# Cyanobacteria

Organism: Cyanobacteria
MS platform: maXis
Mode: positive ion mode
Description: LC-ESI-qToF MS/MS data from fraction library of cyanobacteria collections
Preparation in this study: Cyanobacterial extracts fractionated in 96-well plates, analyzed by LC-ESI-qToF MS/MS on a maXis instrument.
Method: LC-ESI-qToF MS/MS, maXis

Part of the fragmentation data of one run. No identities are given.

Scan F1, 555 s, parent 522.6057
520.580:100 245.114:65 189.190:49 298.198:49 485.300:48 373.719:45 477.191:44 327.201:42 350.167:42 507.424:42 518.309:41 313.269:40 223.094:39 455.280:39 462.798:39 238.113:38 385.234:38 183.134:37 254.138:37 465.295:37 516.249:37 226.955:36 237.137:36 444.268:36 456.841:35 458.931:35 197.961:34 351.166:34 444.754:34 180.229:33 250.125:33 411.261:33 459.336:33 248.089:32

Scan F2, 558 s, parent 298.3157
298.311:100 256.263:82 257.266:37 213.142:6 152.948:6 211.099:6 271.157:6 243.167:6 259.151:6 296.253:6 221.936:5 251.203:5 240.234:5 189.088:5 224.216:5 296.282:5 283.179:5 184.892:5 263.200:5 263.239:5 214.930:5 239.232:4 235.892:4 248.049:4 296.143:4 258.272:3

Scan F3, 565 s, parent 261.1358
259.116:100 259.284:100 227.084:69 259.195:67 196.927:61 259.071:58 203.099:57 152.955:55 179.077:52 225.894:52 183.048:51 219.055:50 259.147:48 135.051:45 178.991:44 245.903:44 255.088:44 174.951:43 258.005:43 215.792:42 241.130:42

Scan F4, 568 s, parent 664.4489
661.953:100 430.910:90 662.460:77 662.363:63 652.897:53 661.357:50 257.129:41 661.426:39 190.929:39 266.130:39 382.181:39 497.351:39 649.443:39 277.176:38 163.147:37 659.111:37 646.743:37 406.291:36 432.239:36 525.127:36 639.903:36 641.787:35 653.437:35 423.180:34 648.353:34 361.304:34 661.466:34 611.153:33 638.816:33 313.283:32 467.265:32 210.113:31 474.113:31 491.333:31 507.504:31 519.696:31

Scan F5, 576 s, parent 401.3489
399.307:100 399.255:39 365.320:33 175.111:29 381.344:24 111.113:21 384.335:21 262.921:21 312.290:19 247.244:19 283.258:19 197.986:19 241.070:19 263.167:19 211.144:18 109.100:18 219.204:18 265.957:18 241.195:17 291.075:17 157.101:17 187.166:17 193.196:17 299.171:17 305.208:17 197.127:16 312.195:16 259.207:16 272.939:16 199.046:16 263.193:16 355.330:16 240.169:15 272.203:15 356.081:15 398.366:15

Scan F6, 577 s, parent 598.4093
595.376:100 226.955:98 595.924:90 596.377:87 362.926:47 190.121:43 329.090:41 534.932:36 587.856:36 293.051:36 109.100:34 369.185:34 205.058:33 455.224:32 482.164:32 521.212:32 200.112:32 587.897:32 363.668:31 335.169:30 485.763:30 553.967:30 211.121:30 562.856:30 197.102:29 262.931:29 466.873:29 567.351:29 122.059:28 313.268:28 404.195:28 182.784:28 559.946:28 475.340:27 538.764:27 353.668:26

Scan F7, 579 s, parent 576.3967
565.908:100 574.404:94 573.367:88 442.847:84 133.088:79 573.913:77 573.400:75 226.951:71 220.938:68 565.385:66 570.803:66 265.183:62 574.360:62 299.106:59 171.102:57 489.839:57 246.012:56 574.847:56 313.276:54 177.113:53 557.416:53 437.340:52 567.816:52 573.841:52 306.883:51 430.912:51 505.399:51 573.516:51 493.983:49 525.953:49 557.364:49 317.135:48 207.175:47 307.923:47 529.497:47 239.241:46

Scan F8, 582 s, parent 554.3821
552.390:100 551.370:45 550.615:23 451.280:22 552.840:21 199.097:21 508.263:21 551.894:21 529.383:20 260.235:19 552.478:19 453.325:19 490.681:19 504.456:19 216.922:18 417.228:18 115.037:18 323.253:18 370.265:18 380.790:18 519.293:18 265.147:17 475.741:17 544.384:17 551.807:17 294.941:17 314.246:17 393.070:17 535.373:17 185.133:17 311.194:17 378.374:17 509.952:17 223.130:16 304.146:16 487.371:16

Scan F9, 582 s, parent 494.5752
321.171:100 453.808:92 226.950:89 322.168:83 399.310:78 363.785:72 275.170:70 409.798:67 351.173:66 457.772:66 491.179:64 492.296:63 158.962:61 236.149:61 239.232:61 491.448:61 242.284:59 362.111:58 455.314:58 349.181:55 350.346:55 378.320:55 480.358:55 288.922:50

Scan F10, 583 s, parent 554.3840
551.354:100 552.358:79 551.386:65 455.313:59 551.373:51 535.383:46 552.394:46 543.379:44 379.202:43 417.232:42 551.894:41 271.098:41 552.288:34 551.811:31 246.946:31 358.270:31 527.978:30 188.102:29 254.135:29 551.626:28 423.233:27 181.130:26 300.126:26 352.898:26 375.213:26 488.276:26 243.037:26 421.842:26 159.063:25 362.940:25 466.767:25 453.291:25 545.247:25 293.208:24 507.213:24 551.857:24

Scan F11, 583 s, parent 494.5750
321.164:100 288.925:62 491.309:61 242.283:55 257.104:48 407.171:48 226.954:44 340.250:44 270.309:43 312.868:43 450.367:42 303.161:39 328.206:39 407.287:39 446.112:39 491.256:38 491.346:38 399.301:34

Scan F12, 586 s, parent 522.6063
270.317:100 443.271:60 519.375:58 482.316:56 210.122:54 520.577:54 441.281:46 271.069:42 438.286:42 455.179:42 439.312:41 390.672:39 177.054:39 185.114:39 253.172:39 408.350:39 479.395:36 520.369:36 188.102:35 440.376:35 335.188:34 409.343:34 437.237:34 441.233:34 162.970:33 278.877:33 320.859:33 404.922:33 422.023:33 134.105:33 268.301:33 388.855:33 265.975:32

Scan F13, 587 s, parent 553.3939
551.351:100 551.284:45 265.140:44 379.211:34 551.629:30 214.779:27 543.911:23 266.139:23 185.136:22 288.927:22 377.202:22 277.158:21 476.267:21 510.272:21 535.381:21 135.121:21 201.992:20 423.427:20 399.306:20 182.970:19 484.752:19 336.297:19 441.304:19 464.530:19 481.227:19 483.242:19 534.792:19 214.047:18 240.083:18 550.634:18 254.278:17 263.120:17 321.117:17 543.405:17 487.152:17

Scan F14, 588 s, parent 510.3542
508.580:100 508.545:18 507.329:15 373.212:10 467.171:10 417.728:9 449.823:9 508.366:9 232.147:8 469.329:8 508.330:8 507.805:7 215.146:7 122.059:7 155.102:7 226.954:7 270.309:7 341.271:7 265.082:6 185.008:6 429.347:6 243.046:6 499.355:6 179.076:6 330.232:6 508.487:6 423.307:6 507.379:6 192.972:6 441.328:6 508.666:6 283.164:5 508.249:5 408.787:5 421.250:5 466.397:5

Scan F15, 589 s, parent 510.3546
508.579:100 507.303:15 507.813:13 508.323:13 508.366:11 499.851:10 270.316:10 306.892:10 503.763:7 166.088:7 507.874:7 442.868:7 358.273:6 352.689:6 300.098:6 358.774:6 188.102:6 373.713:6 507.209:6 298.167:6 481.275:6 395.200:5 256.297:5 430.214:5 500.534:5 286.216:5 344.130:5 474.820:5 186.995:5 301.061:5 398.892:5 500.249:5 121.096:5 289.218:5 371.357:5 467.403:5

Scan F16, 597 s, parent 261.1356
185.219:100 214.945:94 199.106:80 241.210:80 258.136:80 259.284:53

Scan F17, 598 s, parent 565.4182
226.951:100 362.926:89 430.910:67 294.937:53 158.964:43 252.877:40 563.389:38 453.268:29 352.046:25 376.313:25 411.100:24 469.296:22 281.996:21 532.858:21 366.201:20 260.228:19 452.780:19 230.945:19 423.270:19 529.341:19 227.152:18 522.409:18 263.135:18 315.217:18 282.277:18 429.216:18 161.922:17 180.125:17 201.090:17 249.103:17 279.156:17 549.513:17 550.358:17 563.325:17 167.143:17 291.198:17

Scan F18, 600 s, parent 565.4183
362.925:100 226.951:77 430.915:28 294.939:28 563.498:26 563.827:24 529.316:21 563.372:19 454.254:18 409.275:17 532.355:17 562.376:16 562.886:14 314.295:14 430.979:14 563.300:14 235.132:14 270.124:13 363.914:13 562.844:13 279.156:12 562.324:12 158.962:12 447.947:12 503.407:12 519.339:12 308.221:12 379.195:12 480.690:12 563.334:12 174.084:12 264.270:12 292.797:12 453.253:12 307.038:11 451.393:11

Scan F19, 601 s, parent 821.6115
226.955:100 430.923:80 819.479:75 818.569:72 817.503:71 362.926:68 80.087:65 200.961:65 682.863:63 553.276:62 634.986:59 641.890:59 751.095:58 227.102:56 177.122:54 819.602:53 306.909:52 405.050:51 414.275:51 422.887:51 566.344:51 177.056:49 590.742:49 303.065:48 787.063:48 819.653:48 465.243:47 632.515:47 819.946:47 379.238:46 646.826:46 817.583:46 270.984:44 391.849:44 775.359:44 817.657:44

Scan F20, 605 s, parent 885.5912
495.300:100 413.265:38 496.301:31 494.564:13 414.269:9 885.578:7 497.305:6 495.566:5 301.139:4 226.951:3 498.308:3 536.321:2

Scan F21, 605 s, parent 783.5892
393.294:100 413.264:65 414.264:30 394.298:17 158.972:9 301.136:9 226.953:8 281.170:8 220.010:6 392.766:6 302.142:6 323.085:6 302.181:5 347.906:5 479.224:5 227.954:5 262.932:5 269.972:5 515.359:5 566.908:5 281.833:5 396.087:5 158.110:5 414.318:5 480.222:5 251.076:5 312.885:5 514.894:5 223.802:5 242.925:5 404.921:5 713.487:5 313.276:4 406.862:4 485.080:4 511.863:4

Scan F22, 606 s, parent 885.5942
495.299:100 496.301:34 413.265:31 494.563:17 495.562:11 414.266:9 158.965:6 349.148:5 536.322:4 554.372:3 881.525:3 312.048:3 497.309:3 883.573:3 815.540:3 496.564:3 308.270:3 495.839:3 301.161:3 249.037:2 307.240:2 226.949:2 430.254:2 493.399:2 392.278:2 227.957:2 413.460:2 489.298:2 523.174:2 366.190:2 308.382:2 496.070:2 210.195:2 313.273:2 396.436:2 623.457:2

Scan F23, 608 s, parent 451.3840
413.265:100 414.270:25 401.731:7 448.191:7 226.956:7 403.177:7 448.810:7 176.080:7 333.234:6 413.687:6 375.217:6 382.302:6 449.322:6 449.494:6 385.164:5 431.276:5 449.283:5 301.139:5 449.196:5

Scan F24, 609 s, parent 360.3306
158.963:100 226.949:89 358.358:22 341.190:22 143.106:18 201.079:18 182.916:18 292.156:16 292.908:16 185.894:15 358.152:15 90.974:15 285.254:15 159.970:15 287.167:14 211.101:14 308.895:14 314.860:14 357.147:13 288.927:13 293.249:12 345.068:12 319.784:12 358.193:9

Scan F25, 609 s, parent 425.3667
288.918:100 177.039:91 325.120:89 305.992:87 360.325:85 385.177:80 149.132:72 357.148:70 241.027:69 252.871:69 249.222:67 368.077:67 338.123:65 422.366:65 423.240:61

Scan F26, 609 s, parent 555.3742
553.375:100 509.546:87 508.539:81 552.374:69 220.096:60 201.099:52 547.471:52 380.160:49 361.160:48 483.857:48 553.445:48 122.015:47 552.573:47 287.113:45 440.279:45 551.814:45 352.904:44 552.175:43 553.340:43 142.944:42 552.336:42 327.197:40 265.154:39 392.202:39 485.018:38 515.011:38 524.354:30

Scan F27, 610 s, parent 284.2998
110.992:100 214.218:75 243.881:75 230.875:69 275.101:69 215.884:66 266.286:66 267.066:66 231.168:65 212.225:63 194.865:62 198.219:60 125.133:58 162.193:55 282.203:55 282.280:54

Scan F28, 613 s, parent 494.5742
362.922:100 288.921:90 458.739:69 403.720:67 226.946:64 474.400:59 158.963:58 341.102:57 473.391:57 288.163:56 114.089:52 270.309:50 491.069:50 379.334:49 492.316:49 319.781:48 326.733:48 270.283:46 491.417:46 410.128:44 102.937:42 378.345:42 397.776:42 427.305:42 454.270:42 492.384:42 455.346:34

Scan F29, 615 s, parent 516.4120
332.256:100 207.134:34 333.260:19 416.313:14 417.320:6 242.938:5 208.137:5 235.130:5 137.056:4 349.199:4 334.257:4 243.944:4 184.885:4 133.086:3 313.851:3 122.066:3 514.809:3 243.764:3 332.775:3 332.335:3 150.111:3 226.955:3 294.936:3 441.061:3 304.257:3 239.039:3 514.451:3 245.947:3 332.918:2 513.317:2 514.328:2 434.228:2 514.262:2 514.532:2 149.020:2 402.258:2

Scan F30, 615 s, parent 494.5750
491.311:100 378.336:78 114.089:70 226.951:61 471.801:54 427.281:41 413.233:41 379.333:39 455.364:38 357.143:37 393.220:37 397.804:37 446.402:37 404.745:35 456.245:35 492.269:35 270.322:34 363.790:34 176.037:33 182.897:33 428.108:33 383.201:32 271.898:32 421.156:32 492.790:32 455.311:25

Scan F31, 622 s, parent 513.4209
332.254:100 511.355:100 226.950:71 510.584:66 379.918:52 333.261:47 243.946:46 207.136:43 511.309:40 510.333:36 182.965:34 509.578:34 417.310:34 238.078:33 96.991:32 171.111:31 216.087:31 291.851:31 495.410:31 434.370:30 435.769:30 511.846:30 399.270:30 228.029:29 510.505:28 367.112:28 453.781:28 208.134:27 481.799:27 158.963:27 311.009:27 319.198:27 372.321:27 376.877:27 393.296:26 227.963:25

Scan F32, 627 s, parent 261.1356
189.091:100 257.903:98 164.062:92 200.789:91 160.971:81 174.113:81 259.109:81 259.286:77 215.140:72

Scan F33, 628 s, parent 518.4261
332.258:100 349.198:39 209.152:21 333.262:18 516.390:12 257.140:12 516.843:12 430.306:12 271.338:11 319.209:11 333.118:11 479.334:10 209.117:10 499.325:10 515.341:10 416.315:9 473.266:9 226.952:9 270.322:9 515.414:9 417.324:9 419.284:9 479.286:9 516.517:8 221.140:8 266.280:8

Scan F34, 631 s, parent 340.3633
301.110:100 298.298:96 139.148:94 322.864:94 133.083:91 321.326:87 156.175:83 191.086:83 302.099:83 129.089:79 296.898:79 135.051:77 177.782:77 184.892:77 243.192:77 338.341:77 301.176:75 184.170:74 205.198:74 156.140:70 302.199:70 226.215:68 240.237:68

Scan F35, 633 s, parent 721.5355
226.951:100 303.154:90 583.876:90 447.901:78 379.926:71 719.494:71 718.807:69 657.343:67 718.538:67 687.076:64 378.904:62 423.111:60 719.956:60 690.183:59 242.920:58 652.435:57 719.456:56 717.545:52 216.922:51 341.069:51 448.958:51 566.886:50 650.967:50 279.223:49 408.320:49 582.866:49 169.055:48 311.827:48 685.466:48 719.897:48 252.884:47 718.468:47 335.257:46 525.352:46 548.380:46 385.229:44

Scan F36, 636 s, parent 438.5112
371.167:100 158.963:67 221.925:67 437.007:65 435.756:64 214.257:63 314.204:58 260.887:54 433.976:51 397.399:50 436.242:50 149.028:49 184.886:47 147.112:46

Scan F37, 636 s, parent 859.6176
441.297:100 442.301:29 316.160:15 439.509:14 438.501:13 226.951:9 202.139:8 404.269:8 445.066:8 615.872:8 388.841:8 619.498:7 434.295:7 315.143:7 90.978:7 719.892:7 524.125:7 200.865:6 531.303:6 443.301:6 135.000:6 184.892:6 320.870:6 442.358:6 457.362:6 607.357:6 789.487:6 228.959:6 605.323:6 346.864:6 728.779:6 811.078:6 856.603:6 252.876:5 465.221:5 195.249:5

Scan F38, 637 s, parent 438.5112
371.152:100 315.156:83 265.832:74 158.968:70 301.175:65 264.937:64 149.018:63 436.525:63 403.377:62 436.305:62 283.241:57 425.234:57 185.890:56 313.185:56 397.653:56 230.114:54 289.188:54 334.208:54 372.190:54 399.799:54 236.926:53 289.936:53 393.205:53 403.821:53 286.813:52 322.917:52 395.022:52 304.257:51 331.166:51 386.364:51 161.130:49 196.896:49 419.382:49 132.989:48 300.968:48

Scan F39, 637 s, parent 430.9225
226.951:100 158.964:14 429.233:11 311.286:11 429.314:10 427.310:9 312.301:8 133.088:8 331.156:8 182.900:8 371.276:7 62.993:7 184.890:6 429.275:6 207.093:6 197.145:6 231.078:6 323.121:6 227.950:5 320.857:4 362.926:4

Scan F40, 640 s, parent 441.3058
438.503:100 439.507:64 439.373:7 438.235:7 439.246:7 372.165:5 306.895:5 374.166:5 238.907:4 221.116:4 334.034:4 438.443:4 199.176:3 407.730:3 265.957:3 424.373:3 302.247:3 158.963:3 166.092:3 314.186:3 315.155:3 352.170:3 157.124:3 297.186:3 353.827:3 363.943:3 301.863:3 364.068:3 371.159:3 400.261:3 426.057:3 431.442:3 438.115:3
